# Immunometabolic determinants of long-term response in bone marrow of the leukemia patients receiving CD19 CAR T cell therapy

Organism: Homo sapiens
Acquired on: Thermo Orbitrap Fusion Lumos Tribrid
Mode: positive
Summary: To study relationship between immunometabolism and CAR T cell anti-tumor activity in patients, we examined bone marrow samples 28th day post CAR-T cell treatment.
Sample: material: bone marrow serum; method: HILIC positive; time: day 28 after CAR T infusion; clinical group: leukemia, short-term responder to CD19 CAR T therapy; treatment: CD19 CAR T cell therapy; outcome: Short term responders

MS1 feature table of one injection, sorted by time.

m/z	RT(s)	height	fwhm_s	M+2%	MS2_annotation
229.144	56	2.5e6	2	-
376.259	57	9.8e7	2	3
393.286	57	4.8e7	2	-
542.426	57	6.5e6	3	-
440.358	57	3.7e6	2	-
600.468	57	2.8e6	2	-
350.326	57	2.5e6	2	-
382.316	57	2.2e6	2	-
426.343	58	1.5e7	3	-
484.384	58	1.3e7	2	-
401.342	58	8.3e6	3	-
644.494	58	3.9e6	2	-
123.117	58	3.7e6	2	-
396.296	58	3.0e6	3	-
333.206	58	3.0e6	3	-
394.353	58	2.8e6	2	-
454.338	58	2.5e6	3	-
359.316	58	5.2e7	2	-	MG 18:0, C21H42O4 [M+H]+
341.305	58	5.0e7	2	3	C21H41O3+
376.342	58	2.9e7	2	-
528.411	58	2.1e7	2	5	C26H58NO9+
357.300	58	1.7e7	2	-	C21H41O4+
374.327	58	1.4e7	2	-	C21H44NO4+
339.289	58	1.2e7	2	-	C21H40O4 [M+H-H2O]+
265.253	58	1.1e7	3	-
586.453	58	1.0e7	2	6
688.520	58	5.4e6	2	-
267.268	58	5.1e6	2	-
368.301	58	4.9e6	2	14
247.242	58	3.0e6	2	-
438.379	58	2.8e6	3	-
746.562	58	2.2e6	3	-
313.274	59	3.5e7	2	-	C19H37O3+
331.284	59	3.3e7	2	-
470.369	59	2.7e7	2	-	C23H52NO8+
412.327	59	2.1e7	3	-	C20H46NO7+
572.437	59	1.9e7	2	-
348.311	59	1.3e7	2	-
630.479	59	1.1e7	2	9
732.546	59	6.3e6	2	-
790.588	59	3.0e6	2	-
466.425	59	2.8e6	2	-
498.364	59	2.3e6	3	-
337.274	59	2.3e6	2	-
484.366	59	2.3e6	2	-
355.284	59	7.3e7	2	-
514.395	59	2.9e7	2	-
373.295	59	1.4e7	2	-
674.505	59	1.3e7	2	-
354.285	59	8.9e6	2	-
506.379	59	7.2e6	2	-
776.572	59	6.7e6	3	-
286.144	59	4.4e6	2	-
535.400	59	3.2e6	3	-
337.259	59	3.0e6	2	-
455.345	59	2.9e6	3	-
283.108	60	2.9e7	3	-	C16H15N2O3+
456.353	60	2.5e7	2	-	C22H50NO8+
558.421	60	2.1e7	2	-	C27H60NO10+
368.087	60	1.7e7	2	-
390.322	60	1.6e7	2	-
616.463	60	1.5e7	3	-	C30H66NO11+
584.263	60	1.5e7	3	-
528.392	60	1.4e7	2	-
477.358	60	1.3e7	2	-
718.531	60	1.0e7	2	-
579.427	60	9.9e6	2	-
448.338	60	9.3e6	2	-
557.413	60	7.2e6	2	-
353.268	60	5.5e6	3	-
608.448	60	3.8e6	2	-
407.389	60	3.6e6	2	-
440.323	60	2.8e6	3	-
542.390	60	2.4e6	3	-
462.338	60	2.2e6	3	-
299.139	60	1.1e8	2	2	C17H19N2O3+
585.270	60	4.6e7	2	-
470.350	60	2.8e7	2	-
499.372	60	2.5e7	2	-
550.406	60	2.3e7	2	-
398.311	60	1.9e7	2	-	C19H44NO7+
500.379	60	1.9e7	3	-
660.489	60	1.2e7	2	-
199.169	60	1.2e7	2	-
601.440	60	1.1e7	2	-
181.159	60	9.3e6	2	-
581.239	60	8.7e6	2	-
762.557	60	8.0e6	2	-
340.269	60	7.9e6	2	-
315.134	60	6.0e6	3	-
163.148	60	4.7e6	3	-
561.487	60	2.9e6	3	-
400.077	61	1.6e8	2	-
415.212	61	8.8e7	2	-
492.364	61	4.2e7	2	-
432.238	61	3.5e7	2	-
521.384	61	3.3e7	3	-
572.418	61	2.4e7	2	-
442.337	61	1.8e7	3	-
602.447	61	1.3e7	3	-
623.452	61	1.2e7	2	-
441.330	61	1.2e7	2	-
119.085	61	1.1e7	2	-
704.515	61	7.7e6	2	-
200.074	61	5.8e6	2	-
652.473	61	5.5e6	2	-
454.829	61	4.5e6	2	-
135.080	61	3.3e6	2	-
179.143	61	2.5e6	3	-
523.435	61	2.3e6	3	-
240.181	61	6.3e7	2	-
514.376	61	5.5e7	2	-
281.248	61	4.8e7	2	-	C18H33O2+
485.356	61	4.5e7	2	-
299.258	61	4.2e7	2	-
543.398	61	3.8e7	3	-
565.411	61	3.6e7	2	-
463.343	61	3.5e7	2	-
594.432	61	2.4e7	2	-
263.237	61	1.7e7	2	-
384.295	61	1.5e7	2	-
645.466	61	1.2e7	2	-
253.253	61	1.1e7	2	-
646.473	61	1.0e7	2	-
434.322	61	9.5e6	2	-
245.226	61	7.3e6	2	-
748.541	61	6.8e6	2	-
575.467	61	6.4e6	2	-
559.472	61	5.8e6	3	-
91.054	61	5.2e6	3	-
228.196	61	4.9e6	2	-
295.227	61	4.2e6	3	-
495.404	61	3.4e6	2	-
81.070	61	3.2e6	3	-
557.456	61	3.0e6	3	-
505.425	61	2.6e6	2	-
153.127	61	2.3e6	3	-
536.390	62	5.0e7	2	-
507.369	62	4.9e7	2	-
279.232	62	3.3e7	3	-	C18H31O2+
456.335	62	2.6e7	2	-
478.348	62	2.3e7	2	-
587.925	62	2.3e7	2	-
616.946	62	1.6e7	2	-
577.482	62	1.5e7	2	-
428.322	62	1.2e7	3	-
297.243	62	7.4e6	2	-
595.493	62	7.2e6	2	-
391.357	62	6.9e6	2	-
435.347	62	6.5e6	2	-
467.373	62	6.1e6	2	-
277.216	62	6.0e6	2	-
612.519	62	5.9e6	2	-
405.373	62	5.3e6	3	-
579.497	62	5.1e6	2	-
251.201	62	4.8e6	3	-
95.085	62	4.6e6	2	-
465.357	62	4.5e6	2	-
118.065	62	4.0e6	2	-
449.363	62	3.9e6	2	-
433.367	62	3.8e6	2	-
519.404	62	3.6e6	2	-
207.174	62	3.5e6	2	-
403.357	62	3.5e6	2	-
447.347	62	3.4e6	3	-
261.221	62	2.7e6	2	-
431.352	62	2.5e6	2	-
105.070	62	2.5e6	2	-
109.101	62	2.5e6	2	-
419.352	62	2.3e6	2	-
225.185	62	2.2e6	2	-
529.382	63	3.3e7	2	-
449.327	63	1.1e7	2	-
521.420	63	9.0e6	3	-
472.347	63	8.4e6	2	-
370.280	63	6.4e6	2	-
384.082	63	5.1e7	2	-	Pantoprazole, C16H15F2N3O4S [M+H]+
200.038	63	7.7e6	2	-	C8H10NO3S+
400.291	63	4.4e6	2	-
758.569	64	8.8e7	3	-	PC 34:2, C42H80NO8P [M+H]+
782.569	64	5.7e7	2	-
784.583	64	3.6e7	2	-
780.553	64	1.0e7	2	-	C42H80NNaO8P+
762.590	64	3.8e6	2	-
733.557	64	2.6e6	2	-
757.557	64	2.5e6	3	-
178.287	64	8.2e6	7	-
235.181	65	5.0e9	3	1	C14H23N2O+
86.096	65	6.9e7	3	-	C5H12N+
178.291	65	4.4e6	4	-
257.162	65	3.3e6	4	-	C14H22N2NaO+
703.574	66	1.1e7	8	12
701.559	66	7.9e6	7	-	C39H78N2O6P+
74.060	66	5.5e6	3	-
200.038	67	3.6e6	4	-	C8H10NO3S+
125.107	67	2.4e6	7	-	C7H13N2+
75.044	68	6.2e6	7	-
178.288	68	3.9e6	3	-
126.091	69	8.8e6	4	-	C7H12NO+
154.086	69	2.8e6	4	-	C8H12NO2+
386.275	70	2.4e6	5	-
126.091	72	2.0e7	3	-	C7H12NO+
86.096	72	1.5e7	6	-	C5H12N+
184.073	72	4.1e6	10	-	C5H15NO4P+
496.340	72	8.7e7	3	5	LPC 16:0, C24H50NO7P [M+H]+
524.371	72	5.0e7	3	5	LPC 18:0, C26H54NO7P [M+H]+
522.355	72	3.1e7	3	-	LPC 18:1, C26H52NO7P [M+H]+
520.340	72	2.0e7	3	-	LPC 18:2, C26H50NO7P [M+H]+
544.340	72	1.1e7	3	-
546.355	72	6.9e6	3	10
568.340	72	2.8e6	3	-
267.180	72	2.7e6	4	-	C12H27O6+
74.096	72	2.2e6	4	-
74.060	73	6.8e6	7	-
122.096	73	4.9e6	3	-	C8H12N+
83.060	73	2.5e6	5	-
316.212	73	2.5e6	5	-	C16H30NO5+
126.092	74	7.5e6	3	-	C7H12NO+
83.060	75	2.9e6	5	-
137.071	76	7.1e6	3	-	C7H9N2O+
299.139	78	7.4e7	3	1	C17H19N2O3+
585.271	78	3.4e7	2	7
283.108	78	1.1e7	3	-	C16H15N2O3+
137.071	78	7.6e6	9	-	C7H9N2O+
584.263	78	5.1e6	5	-
581.239	78	4.5e6	3	12
122.096	79	8.3e6	8	-	C8H12N+
253.253	80	2.3e6	5	-	C17H33O+
281.248	80	1.1e7	5	-	C18H33O2+
296.070	80	9.9e6	3	4	Acetyl-sulfamethoxazole, C12H13N3O4S [M+H]+
299.258	80	8.3e6	5	-
577.482	80	5.9e6	5	-	C36H65O5+
263.237	80	4.5e6	5	-	C18H31O+
595.493	80	3.4e6	5	-	C36H67O6+
297.243	80	2.8e6	5	-	C18H33O3+
575.467	80	2.6e6	6	-	C36H63O5+
612.519	80	2.2e6	4	-
317.269	80	2.2e6	5	-
469.389	81	1.2e7	2	-	C28H53O5+
279.232	81	1.2e7	6	2	C18H31O2+
433.368	81	3.3e6	3	-	C28H49O3+
467.373	81	2.8e6	4	-	C28H51O5+
435.347	81	2.7e6	3	-	C27H47O4+
559.472	81	2.6e6	4	-
277.216	81	2.3e6	7	-
251.201	81	2.9e6	4	-	C16H27O2+
465.357	83	2.9e6	5	-	C28H49O5+
264.160	83	6.0e7	68	-	C15H22NO3+
521.420	84	1.5e7	3	-
122.096	84	8.0e6	6	-	C8H12N+
503.409	84	3.6e6	4	-
539.430	84	3.1e6	4	-
391.357	84	2.5e6	6	-
430.301	84	3.1e6	2	-	C19H44NO9+
519.404	84	2.6e6	7	-
83.060	84	2.5e6	9	-	C4H7N2+
328.233	85	3.5e6	2	-	C14H34NO7+
311.207	85	2.3e6	2	-
146.060	85	2.2e6	12	-	C9H8NO+
315.134	85	4.4e6	3	-	C17H19N2O4+
581.239	85	2.4e6	2	-
474.327	85	2.3e6	3	-	C21H48NO10+
243.055	86	3.0e7	11	5	C8H11N4O3S+
372.259	86	4.8e6	2	-	C16H38NO8+
285.123	86	4.0e6	3	-	C16H17N2O3+
300.101	86	2.8e6	2	-
175.087	87	7.6e6	2	-	C10H11N2O+
253.165	87	3.3e6	3	-	C11H25O6+
416.286	87	3.3e6	2	-	C18H42NO9+
123.055	87	2.6e6	9	-	Nicotinamide, C6H6N2O [M+H]+
126.091	88	9.2e7	2	-	C7H12NO+
171.113	88	2.1e7	3	-	Levetiracetam, C8H14N2O2 [M+H]+
154.086	88	1.9e7	3	-	C8H12NO2+
98.096	88	3.0e6	2	-	C6H12N+
216.069	89	9.9e6	2	-	C9H14NO3S+
138.055	89	3.2e6	3	-
125.107	90	7.4e6	3	-	C7H13N2+
226.180	90	3.5e6	4	-	C13H24NO2+
244.191	90	2.2e6	3	-
122.096	91	4.5e6	7	-	C8H12N+
195.123	92	2.4e7	5	1
201.044	92	8.6e6	4	4
217.105	93	2.2e6	4	-
151.096	94	6.5e6	5	-
239.149	95	1.4e7	4	1
354.072	95	5.5e6	2	-	C15H14F2N3O3S+
256.176	95	3.0e6	4	-	C10H26NO6+
123.055	95	1.9e7	4	-	Nicotinamide, C6H6N2O [M+H]+
145.076	95	3.3e6	4	-	C9H9N2+
300.202	97	3.8e6	4	-	C12H30NO7+
283.175	97	3.3e6	5	-
74.096	97	2.3e6	9	-
703.574	97	2.2e6	27	-
125.107	99	4.4e6	9	-	C7H13N2+
83.060	99	2.7e6	7	-
344.228	99	2.5e6	4	-	C14H34NO8+
218.093	100	7.3e6	13	-	C11H12N3O2+
126.091	100	2.4e6	5	-	C7H12NO+
185.128	101	1.1e7	5	-	C9H17N2O2+
245.070	101	1.8e8	6	5
126.012	101	5.3e6	6	5
227.060	101	2.5e6	5	-
227.176	103	9.7e6	5	-	C12H23N2O2+
122.096	103	4.1e6	9	-	C8H12N+
74.096	105	2.4e6	10	-
291.145	109	2.8e7	9	1
122.096	117	5.2e6	13	-	C8H12N+
130.065	117	2.4e6	26	-
153.066	117	1.6e7	13	-	C7H8N2O2 [M+H]+
221.092	117	7.6e6	28	-	C11H13N2O3+
125.107	117	2.7e6	14	-	C7H13N2+
192.159	119	2.5e7	16	-	Triisopropanolamine, C9H21NO3 [M+H]+
122.096	120	5.1e6	10	-	C8H12N+
154.050	120	4.6e6	9	-	C7H8NO3+
177.066	120	2.3e6	9	-
532.251	123	2.2e6	106	-
278.139	124	2.5e6	110	-	C15H20NO4+
98.984	125	2.7e6	7	-
98.984	128	3.6e6	2	-
319.115	128	1.8e7	14	2	C10H24O9P+
122.096	128	5.0e6	2	-	C8H12N+
341.097	129	5.2e6	13	-
125.107	129	2.8e6	12	-	C7H13N2+
276.092	129	2.2e6	12	-
98.984	130	3.8e6	2	-
192.159	131	1.8e7	7	-	Triisopropanolamine, C9H21NO3 [M+H]+
363.141	131	6.5e6	12	-
385.123	131	2.3e6	11	-
275.089	132	3.2e7	12	-	C8H20O8P+
297.071	132	5.9e6	12	3	C8H19NaO8P+
124.087	134	1.3e7	2	-
83.060	134	2.9e6	17	-
231.063	136	7.2e6	12	-	C6H16O7P+
122.096	138	5.4e6	18	-	C8H12N+
74.096	139	2.5e6	12	-
145.076	143	5.0e6	30	-	C9H9N2+
218.092	145	1.7e7	28	-	C11H12N3O2+
74.096	148	2.6e6	4	-
122.096	148	5.8e6	5	-	C8H12N+
125.107	149	3.1e6	50	-	C7H13N2+
252.020	151	4.8e6	77	-
74.096	151	2.8e6	10	-
210.993	156	2.3e6	78	-
124.087	158	5.6e6	2	-
83.060	158	2.7e6	9	-
269.099	158	2.6e6	30	-
122.096	159	5.2e6	5	-	C8H12N+
122.096	163	5.4e6	15	-	C8H12N+
192.159	164	5.9e6	11	-	Triisopropanolamine, C9H21NO3 [M+H]+
782.569	178	3.2e7	15	-
102.128	180	2.2e6	14	-	C6H16N+
781.557	181	3.3e6	16	-
125.107	181	2.9e6	2	-	C7H13N2+
74.096	183	3.1e6	25	-
780.554	183	6.3e6	17	-	C44H78NO8P [M+H]+
125.107	184	2.5e6	3	-	C7H13N2+
102.128	184	2.2e6	2	-	C6H16N+
784.584	185	2.0e7	17	-
786.599	185	1.3e7	17	-	PC 36:2, C44H84NO8P [M+H]+
74.096	185	3.5e6	2	-
788.611	185	2.4e6	20	-
787.603	187	6.4e6	17	-
785.588	188	9.6e6	17	-
125.107	190	2.5e6	6	-	C7H13N2+
122.096	194	5.9e6	20	-	C8H12N+
758.569	195	6.7e7	17	-	PC 34:2, C42H80NO8P [M+H]+
760.582	195	2.5e7	17	11	PC 34:1, C42H82NO8P [M+H]+
756.554	195	3.0e6	17	-	C42H78NO8P [M+H]+
125.107	195	2.8e6	6	-	C7H13N2+
102.128	195	2.4e6	6	-	C6H16N+
122.096	197	6.3e6	5	-	C8H12N+
122.096	202	5.8e6	6	-	C8H12N+
732.554	203	4.0e6	17	-
83.060	203	2.4e6	11	-
122.096	204	5.6e6	9	-	C8H12N+
83.060	211	2.2e6	5	-
83.060	217	2.2e6	6	-
74.096	220	4.9e6	16	-
122.096	221	5.3e6	7	-	C8H12N+
114.066	221	2.4e6	5	-
83.060	225	2.2e6	7	-
428.069	227	4.9e6	37	-
124.087	228	3.3e6	45	-
125.107	234	3.0e6	48	-	C7H13N2+
102.128	234	2.8e6	36	-	C6H16N+
83.060	234	2.2e6	15	-
122.096	236	5.1e6	10	-	C8H12N+
102.128	237	2.5e6	2	-	C6H16N+
102.128	242	2.5e6	9	-	C6H16N+
122.096	243	4.9e6	5	-	C8H12N+
114.066	246	5.4e8	2	-	C4H8N3O+
137.046	246	3.7e6	3	-
102.128	246	2.5e6	2	-	C6H16N+
102.128	248	2.6e6	4	-	C6H16N+
228.129	250	4.3e6	20	-
114.070	251	1.0e7	20	-
114.061	254	3.7e6	5	-
136.048	256	3.7e6	19	-
227.125	257	5.2e7	20	-	C8H15N6O2+
114.066	258	6.8e8	15	-	C4H8N3O+
